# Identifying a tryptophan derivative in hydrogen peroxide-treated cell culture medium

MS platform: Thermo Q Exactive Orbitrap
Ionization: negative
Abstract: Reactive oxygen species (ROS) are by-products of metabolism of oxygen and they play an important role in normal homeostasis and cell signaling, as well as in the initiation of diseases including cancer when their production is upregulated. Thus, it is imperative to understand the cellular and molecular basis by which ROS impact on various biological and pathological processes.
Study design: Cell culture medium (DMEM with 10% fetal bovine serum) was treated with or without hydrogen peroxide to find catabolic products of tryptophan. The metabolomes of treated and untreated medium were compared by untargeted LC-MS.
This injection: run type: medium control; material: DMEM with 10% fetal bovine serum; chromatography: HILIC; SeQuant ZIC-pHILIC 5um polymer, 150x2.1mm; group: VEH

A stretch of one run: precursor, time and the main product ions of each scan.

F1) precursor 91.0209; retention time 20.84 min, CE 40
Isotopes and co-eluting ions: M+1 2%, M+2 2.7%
[51.062, 7]
[59.966, 17]
[74.990, 100]
[75.961, 13]
[91.021, 11]

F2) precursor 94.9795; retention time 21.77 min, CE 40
[75.000, 2]
[76.969, 100]
[94.979, 51]

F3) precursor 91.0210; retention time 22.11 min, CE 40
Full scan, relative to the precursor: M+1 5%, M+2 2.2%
[59.966, 25]
[74.990, 100]
[75.961, 8]
[91.021, 12]

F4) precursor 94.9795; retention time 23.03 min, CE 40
[58.971, 2]
[76.969, 100]
[94.980, 51]

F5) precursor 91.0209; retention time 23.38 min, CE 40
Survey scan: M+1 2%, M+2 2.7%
[59.966, 23]
[74.990, 100]
[75.961, 15]

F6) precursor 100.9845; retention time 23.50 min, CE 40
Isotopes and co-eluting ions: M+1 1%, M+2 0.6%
[60.992, 100]
[62.679, 82]
[67.498, 63]
[76.708, 74]
[87.826, 75]

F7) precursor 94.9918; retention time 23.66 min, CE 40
[58.971, 3]
[76.969, 100]
[94.992, 22]

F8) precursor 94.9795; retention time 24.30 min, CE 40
[55.044, 2]
[76.969, 100]
[94.980, 48]

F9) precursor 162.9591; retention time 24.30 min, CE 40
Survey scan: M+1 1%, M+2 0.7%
[55.075, 8]
[56.995, 100]
[65.986, 7]
[122.966, 20]
[140.977, 32]
[162.960, 16]

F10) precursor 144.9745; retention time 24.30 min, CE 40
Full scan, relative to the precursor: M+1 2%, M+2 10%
[51.308, 86]
[62.454, 81]
[68.451, 77]
[71.986, 91]
[86.317, 100]
[88.384, 100]

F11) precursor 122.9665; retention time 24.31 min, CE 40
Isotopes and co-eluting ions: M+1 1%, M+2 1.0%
[56.995, 100]
[59.984, 58]
[65.074, 29]
[72.954, 30]
[102.068, 29]

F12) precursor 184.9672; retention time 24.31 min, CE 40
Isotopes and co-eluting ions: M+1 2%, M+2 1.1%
[51.306, 100]
[76.685, 76]
[89.889, 69]
[100.565, 72]
[108.171, 62]
[153.103, 69]
[160.291, 69]

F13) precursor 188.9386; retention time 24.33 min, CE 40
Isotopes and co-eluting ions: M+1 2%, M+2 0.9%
[56.995, 100]
[59.984, 58]
[66.062, 16]
[188.939, 95]

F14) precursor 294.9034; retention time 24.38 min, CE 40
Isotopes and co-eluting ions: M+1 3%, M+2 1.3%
[187.001, 28]
[204.924, 25]
[209.143, 26]
[216.844, 82]
[216.871, 100]
[226.273, 24]
[242.271, 25]

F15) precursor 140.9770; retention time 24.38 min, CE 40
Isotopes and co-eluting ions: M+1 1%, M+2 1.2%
[52.323, 100]
[58.518, 98]
[67.384, 94]
[91.328, 100]
[115.445, 94]
[123.257, 99]
[132.931, 90]

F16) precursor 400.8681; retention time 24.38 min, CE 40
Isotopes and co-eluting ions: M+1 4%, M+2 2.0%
[65.563, 20]
[69.809, 20]
[122.765, 21]
[129.392, 20]
[175.023, 20]
[186.998, 25]
[219.677, 100]
[400.865, 42]

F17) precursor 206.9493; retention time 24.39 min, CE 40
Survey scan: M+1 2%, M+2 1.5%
[53.774, 40]
[56.718, 54]
[104.747, 45]
[131.373, 44]
[186.993, 50]
[188.940, 100]
[199.839, 51]

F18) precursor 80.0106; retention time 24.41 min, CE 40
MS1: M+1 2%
[61.735, 93]
[63.129, 92]
[64.601, 100]

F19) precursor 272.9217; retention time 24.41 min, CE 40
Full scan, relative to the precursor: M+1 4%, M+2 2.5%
[61.899, 83]
[63.905, 84]
[120.025, 86]
[157.133, 100]
[182.852, 86]

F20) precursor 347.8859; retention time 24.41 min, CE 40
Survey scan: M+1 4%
[56.566, 9]
[57.356, 8]
[67.747, 9]
[71.728, 8]
[74.325, 9]
[113.920, 8]
[115.444, 9]
[150.601, 8]
[171.417, 10]
[171.732, 11]
[215.721, 100]
[303.618, 31]
[322.625, 11]

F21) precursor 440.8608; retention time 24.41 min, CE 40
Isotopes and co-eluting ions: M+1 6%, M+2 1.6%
[76.962, 35]
[157.132, 47]
[279.347, 40]
[400.869, 100]
[440.855, 36]

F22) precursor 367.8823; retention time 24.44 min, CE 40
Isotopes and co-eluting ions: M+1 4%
[82.179, 12]
[91.667, 12]
[100.561, 13]
[217.199, 100]
[226.270, 15]
[279.342, 14]
[303.626, 29]
[353.538, 16]

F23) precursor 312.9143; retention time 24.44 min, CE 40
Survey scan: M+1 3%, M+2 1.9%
[84.070, 38]
[150.072, 37]
[186.995, 36]
[222.760, 100]
[279.341, 54]

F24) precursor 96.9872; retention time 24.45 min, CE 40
[56.995, 100]
[78.966, 19]
[84.990, 10]

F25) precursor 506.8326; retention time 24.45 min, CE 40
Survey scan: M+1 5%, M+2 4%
[56.995, 37]
[186.074, 19]
[279.341, 24]
[302.258, 22]
[342.102, 19]
[400.867, 69]
[461.787, 23]
[506.830, 100]

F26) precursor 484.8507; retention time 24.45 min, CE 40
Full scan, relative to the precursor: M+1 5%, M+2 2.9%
[59.947, 80]
[186.997, 100]
[210.216, 89]
[234.233, 88]
[265.755, 80]
[267.261, 80]

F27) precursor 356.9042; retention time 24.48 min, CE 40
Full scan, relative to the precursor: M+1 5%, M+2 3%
[133.882, 100]
[167.082, 70]
[187.003, 86]
[265.032, 72]

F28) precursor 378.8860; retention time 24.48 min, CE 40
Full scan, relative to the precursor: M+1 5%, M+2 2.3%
[63.135, 8]
[67.779, 9]
[68.009, 9]
[78.233, 11]
[79.559, 9]
[93.456, 8]
[215.735, 100]
[222.153, 10]
[279.357, 9]
[303.634, 24]

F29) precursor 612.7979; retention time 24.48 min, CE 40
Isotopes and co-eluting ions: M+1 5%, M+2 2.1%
[103.991, 11]
[206.950, 12]
[215.058, 100]
[215.085, 53]
[461.752, 10]
[537.438, 11]
[612.793, 32]

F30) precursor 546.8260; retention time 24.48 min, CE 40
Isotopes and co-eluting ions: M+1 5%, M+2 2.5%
[141.848, 11]
[215.045, 73]
[215.071, 100]
[215.179, 12]
[226.257, 12]
[276.343, 11]
[493.792, 12]
[497.484, 11]
[546.830, 31]

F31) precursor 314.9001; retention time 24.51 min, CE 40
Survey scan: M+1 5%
[95.086, 10]
[186.992, 10]
[200.894, 13]
[216.202, 16]
[216.227, 100]
[226.266, 10]

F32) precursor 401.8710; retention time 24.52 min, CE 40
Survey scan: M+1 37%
[157.132, 16]
[216.072, 28]
[216.097, 100]
[279.345, 18]
[383.747, 18]

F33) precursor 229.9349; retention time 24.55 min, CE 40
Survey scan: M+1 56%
[136.991, 70]
[183.905, 68]
[186.996, 77]
[189.942, 100]
[205.187, 70]

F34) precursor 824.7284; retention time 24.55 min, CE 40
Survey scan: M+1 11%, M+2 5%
[67.929, 9]
[82.936, 9]
[187.002, 13]
[215.822, 100]
[250.031, 10]
[319.708, 10]
[444.007, 11]
[628.536, 12]

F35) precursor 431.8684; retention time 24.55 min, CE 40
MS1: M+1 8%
[92.947, 9]
[215.002, 100]
[215.028, 61]
[288.264, 13]

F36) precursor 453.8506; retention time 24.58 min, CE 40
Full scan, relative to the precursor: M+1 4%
[279.341, 41]
[370.834, 29]
[410.364, 28]
[453.849, 100]

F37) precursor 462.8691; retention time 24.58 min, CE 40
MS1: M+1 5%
[57.014, 9]
[133.888, 9]
[187.003, 10]
[216.116, 100]
[226.266, 12]
[279.327, 14]
[368.902, 10]

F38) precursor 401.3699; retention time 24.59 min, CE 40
[53.887, 8]
[56.566, 9]
[61.775, 9]
[65.234, 8]
[93.774, 8]
[186.335, 9]
[215.493, 100]
[226.276, 10]
[303.616, 25]
[310.591, 8]
[337.312, 9]

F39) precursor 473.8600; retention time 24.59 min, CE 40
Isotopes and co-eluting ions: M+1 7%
[59.094, 13]
[81.051, 12]
[101.242, 15]
[115.448, 12]
[131.595, 14]
[215.478, 100]
[215.505, 80]
[303.638, 27]

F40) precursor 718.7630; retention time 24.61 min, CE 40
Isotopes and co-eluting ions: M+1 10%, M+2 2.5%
[107.112, 11]
[187.000, 11]
[215.903, 18]
[215.927, 100]
[279.348, 11]
[324.764, 12]
[628.514, 13]

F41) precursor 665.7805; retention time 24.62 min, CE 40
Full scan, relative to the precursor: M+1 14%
[52.061, 70]
[225.195, 62]
[226.264, 75]
[461.783, 70]
[628.459, 100]

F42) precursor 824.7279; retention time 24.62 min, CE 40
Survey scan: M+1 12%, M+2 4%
[90.124, 70]
[133.880, 85]
[266.893, 79]
[345.862, 85]
[427.021, 80]
[461.773, 100]

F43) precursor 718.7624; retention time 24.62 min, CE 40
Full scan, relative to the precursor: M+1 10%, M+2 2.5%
[107.988, 65]
[157.135, 61]
[505.038, 68]
[711.068, 100]

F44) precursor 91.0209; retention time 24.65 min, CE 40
[52.931, 8]
[59.966, 20]
[74.990, 100]
[75.961, 10]
[91.021, 9]

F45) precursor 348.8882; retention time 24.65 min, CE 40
[118.120, 75]
[127.900, 80]
[157.127, 100]
[186.986, 93]

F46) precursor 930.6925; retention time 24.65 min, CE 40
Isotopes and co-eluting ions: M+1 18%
[55.044, 71]
[85.014, 75]
[133.886, 84]
[182.093, 83]
[186.996, 100]
[351.429, 86]
[427.374, 76]
[554.094, 76]

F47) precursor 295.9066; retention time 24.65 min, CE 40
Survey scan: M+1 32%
[69.906, 13]
[74.099, 14]
[110.032, 14]
[200.227, 12]
[216.885, 100]

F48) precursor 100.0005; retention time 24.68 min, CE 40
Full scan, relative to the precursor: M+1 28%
[60.008, 100]
[62.658, 43]
[65.310, 36]
[65.517, 34]
[88.387, 53]

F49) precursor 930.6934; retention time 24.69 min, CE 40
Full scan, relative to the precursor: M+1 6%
[166.139, 9]
[214.963, 42]
[214.989, 100]
[226.262, 11]
[279.342, 12]
[461.730, 10]
[720.437, 10]

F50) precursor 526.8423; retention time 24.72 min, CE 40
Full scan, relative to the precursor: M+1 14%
[92.975, 76]
[136.948, 68]
[186.967, 77]
[186.996, 88]
[265.305, 68]
[279.342, 100]
[348.711, 77]

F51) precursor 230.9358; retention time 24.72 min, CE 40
[61.007, 49]
[109.107, 54]
[125.160, 53]
[190.943, 100]

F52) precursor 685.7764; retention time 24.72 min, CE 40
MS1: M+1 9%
[102.897, 76]
[149.159, 76]
[157.130, 82]
[183.180, 86]
[190.778, 98]
[336.006, 85]
[343.709, 99]
[480.910, 100]

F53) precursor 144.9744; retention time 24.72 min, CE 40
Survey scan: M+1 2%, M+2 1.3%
[51.308, 100]
[56.518, 87]

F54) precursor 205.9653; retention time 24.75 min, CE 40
[51.308, 86]
[61.909, 94]
[73.242, 81]
[88.385, 100]
[100.565, 92]
[100.855, 83]
[126.690, 98]

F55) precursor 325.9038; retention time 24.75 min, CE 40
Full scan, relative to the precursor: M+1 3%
[133.882, 10]
[215.219, 42]
[215.245, 100]
[235.937, 11]
[279.347, 14]

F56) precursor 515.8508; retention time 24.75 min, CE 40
[105.216, 27]
[218.454, 28]
[218.479, 100]
[226.262, 24]
[303.615, 33]
[353.529, 25]
[461.775, 22]

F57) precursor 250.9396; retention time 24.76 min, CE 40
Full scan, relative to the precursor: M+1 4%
[62.776, 5]
[199.267, 6]
[214.747, 9]
[214.768, 100]
[226.256, 5]

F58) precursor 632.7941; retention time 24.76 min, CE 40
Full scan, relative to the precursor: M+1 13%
[119.834, 5]
[164.089, 5]
[187.003, 7]
[214.762, 100]
[226.269, 6]
[279.337, 6]
[294.022, 5]

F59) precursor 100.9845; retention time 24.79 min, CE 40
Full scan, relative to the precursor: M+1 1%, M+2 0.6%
[51.106, 15]
[51.433, 14]
[56.995, 100]
[60.992, 77]
[66.504, 16]

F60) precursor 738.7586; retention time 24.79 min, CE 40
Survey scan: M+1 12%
[105.072, 38]
[133.893, 45]
[156.109, 41]
[226.270, 57]
[267.183, 49]
[279.351, 50]
[407.110, 46]
[628.496, 59]
[711.563, 100]

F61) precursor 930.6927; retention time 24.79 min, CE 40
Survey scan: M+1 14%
[157.137, 10]
[216.032, 100]
[461.986, 10]
[469.013, 10]

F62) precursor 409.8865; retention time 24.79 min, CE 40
[60.070, 18]
[85.062, 20]
[157.130, 23]
[173.963, 23]
[216.011, 100]
[216.038, 88]
[351.085, 22]

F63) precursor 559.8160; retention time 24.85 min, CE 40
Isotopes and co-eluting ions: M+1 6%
[70.099, 7]
[89.915, 6]
[215.012, 100]
[226.262, 6]
[246.997, 6]
[257.716, 6]
[264.307, 7]
[461.755, 7]
[559.812, 9]
